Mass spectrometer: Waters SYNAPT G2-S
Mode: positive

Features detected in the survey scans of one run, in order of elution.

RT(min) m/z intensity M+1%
10.68 393.190 5.0e2 -
10.71 110.073 7.6e2 -
10.71 177.110 5.0e2 -
10.75 129.139 3.1e3 -
10.75 112.114 2.4e3 -
10.78 146.165 1.7e3 -
10.83 258.102 2.6e4 -
10.83 104.109 8.0e3 -
10.83 610.147 1.1e3 -
10.83 348.054 9.3e2 -
10.87 156.075 6.7e2 -
10.87 234.142 5.5e2 -
10.87 195.118 5.4e2 -
10.87 251.169 5.3e2 -
10.87 241.228 5.1e2 -
10.93 288.244 6.6e2 -
10.93 316.272 5.6e2 -
10.93 202.176 5.4e2 -
11.02 199.187 1.3e3 -
11.05 203.218 1.2e3 -
11.05 215.217 8.0e2 -
11.09 129.139 3.3e3 -
11.09 487.481 1.0e3 -
11.12 536.136 5.6e2 54
11.18 687.158 6.7e2 -
11.24 183.191 1.1e3 -
11.24 779.464 5.8e2 -
11.27 227.217 1.2e3 -
11.27 245.226 4.9e2 -
11.30 833.187 1.2e3 -
11.30 907.197 7.2e2 -
11.30 210.119 6.1e2 -
11.30 381.061 4.8e2 -
11.34 112.114 2.3e3 13
11.34 300.279 5.5e2 -
11.37 215.219 5.0e2 -
11.40 520.303 5.3e2 -
11.49 362.291 5.3e2 -
11.52 760.162 9.2e2 -
11.52 617.014 5.4e2 -
11.52 183.110 5.0e2 -
11.56 258.103 1.3e3 -
11.56 158.950 8.1e2 -
11.56 779.370 5.1e2 -
11.64 261.120 6.8e2 -
11.71 227.217 1.0e3 -
11.71 779.736 7.6e2 -
11.71 130.159 7.4e2 -
11.71 245.226 6.8e2 -
11.74 281.039 1.0e3 -
11.74 217.100 6.6e2 -
11.74 349.168 5.5e2 -
11.74 324.240 5.5e2 -
11.78 129.139 4.0e3 11
11.78 112.114 2.6e3 -
11.78 146.165 2.5e3 -
11.78 218.181 1.3e3 -
11.78 365.089 9.2e2 -
11.78 305.145 8.0e2 -
11.78 215.218 6.7e2 -
11.78 239.143 6.6e2 -
11.81 72.084 1.9e3 -
11.81 199.188 1.5e3 -
11.81 84.083 1.4e3 -
11.81 144.102 7.5e2 -
11.81 762.167 6.2e2 -
11.86 232.135 1.0e3 -
11.90 262.143 7.9e2 -
11.90 318.267 6.1e2 -
11.93 439.120 1.4e4 15
11.93 455.093 3.6e3 29
11.96 59.064 4.8e2 -
12.00 176.959 1.2e3 -
12.00 714.681 7.7e2 -
12.00 564.326 7.1e2 -
12.03 158.949 3.8e3 -
12.03 236.922 1.6e3 -
12.03 258.102 1.5e3 -
12.03 617.013 1.1e3 -
12.03 779.369 8.5e2 -
12.03 324.240 6.1e2 -
12.03 276.911 5.4e2 -
12.03 288.242 4.9e2 -
12.12 166.106 1.1e3 -
12.12 254.931 6.6e2 -
12.12 260.956 5.4e2 -
12.18 781.554 6.4e2 -
12.18 252.153 6.2e2 -
12.18 104.109 6.0e2 -
12.18 371.210 5.9e2 -
12.18 779.650 5.5e2 -
12.21 150.112 1.3e3 -
12.21 182.984 1.1e3 -
12.21 200.994 6.1e2 -
12.25 194.114 1.3e3 -
12.34 779.469 1.5e3 -
12.34 520.303 6.0e2 -
12.34 138.055 5.7e2 -
12.37 857.106 7.9e2 -
12.40 857.406 1.1e3 -
12.40 343.281 9.5e2 -
12.40 857.207 7.1e2 -
12.40 476.280 6.7e2 -
12.40 211.103 6.1e2 -
12.43 714.594 1.1e3 -
12.52 723.747 7.7e2 -
12.52 687.158 6.8e2 -
12.55 110.073 5.4e2 -
12.55 781.735 4.9e2 -
12.58 130.159 5.7e2 -
12.58 239.142 5.1e2 -
12.61 779.638 9.2e2 -
12.65 833.186 9.6e2 -
12.65 857.213 9.5e2 -
12.65 769.004 6.0e2 -
12.65 218.182 5.2e2 -
12.70 714.926 7.7e2 -
12.70 908.188 5.9e2 -
12.73 184.071 9.8e2 -
12.73 775.372 8.4e2 -
12.73 133.086 5.7e2 -
12.76 723.624 7.0e2 -
12.80 432.259 5.5e2 -
12.94 857.201 1.3e3 -
12.98 714.427 6.2e2 -
13.01 752.185 1.4e3 -
13.04 779.468 2.1e3 -
13.04 714.847 1.2e3 -
13.04 781.551 5.8e2 -
13.13 859.402 7.3e2 -
13.16 846.107 9.5e2 -
13.19 779.832 1.0e3 -
13.19 268.255 7.6e2 -
13.22 954.997 8.8e2 -
13.26 714.512 1.8e3 -
13.26 779.733 1.4e3 -
13.26 775.301 9.6e2 -
13.26 857.715 8.8e2 -
13.26 846.008 7.7e2 -
13.26 371.211 6.0e2 -
13.29 857.213 1.9e3 -
13.29 759.176 1.1e3 -
13.34 327.188 9.1e2 -
13.41 952.677 1.2e3 -
13.44 714.594 1.4e3 -
13.44 857.608 1.4e3 -
13.44 348.311 4.8e2 -
13.48 759.167 1.4e3 -
13.48 72.084 1.2e3 -
13.48 939.783 5.6e2 -
13.51 859.402 1.2e3 -
13.56 346.295 1.0e3 -
13.63 781.733 1.3e3 -
13.65 239.217 7.6e2 -
13.69 779.472 1.3e3 -
13.77 779.373 2.4e3 -
13.77 859.506 1.2e3 -
13.77 845.907 6.0e2 -
13.81 781.462 1.2e3 -
13.81 759.172 8.4e2 -
13.81 686.157 6.6e2 -
13.87 846.107 9.5e2 -
13.87 459.450 9.0e2 -
13.90 779.283 2.0e3 -
13.94 723.614 1.0e3 -
13.99 857.508 2.1e3 -
13.99 857.104 1.3e3 -
13.99 781.374 1.1e3 -
13.99 84.084 1.1e3 -
14.02 952.229 1.0e3 -
14.02 714.936 9.0e2 -
14.05 779.557 3.1e3 -
14.05 272.249 1.1e3 -
14.08 952.783 1.3e3 -
14.08 714.518 1.1e3 -
14.08 685.160 8.3e2 -
14.11 859.406 1.6e3 -
14.11 227.217 8.5e2 -
14.15 714.762 2.5e3 -
14.15 121.040 7.6e2 -
14.20 857.111 1.3e3 -
14.20 203.219 8.7e2 -
14.22 954.894 2.1e3 -
14.22 714.595 1.7e3 -
14.28 164.127 1.2e3 -
14.31 857.712 1.7e3 -
14.35 955.114 1.7e3 -
14.35 723.815 1.2e3 -
14.35 775.226 1.1e3 -
14.39 1071.755 1.3e3 -
14.47 779.464 2.9e3 -
14.47 952.225 1.2e3 -
14.51 857.105 1.2e3 -
14.54 1071.253 1.7e3 -
14.57 714.764 1.7e3 -
14.57 835.093 1.3e3 -
14.63 834.785 1.2e3 -
14.66 954.891 1.6e3 -
14.73 781.645 1.4e3 -
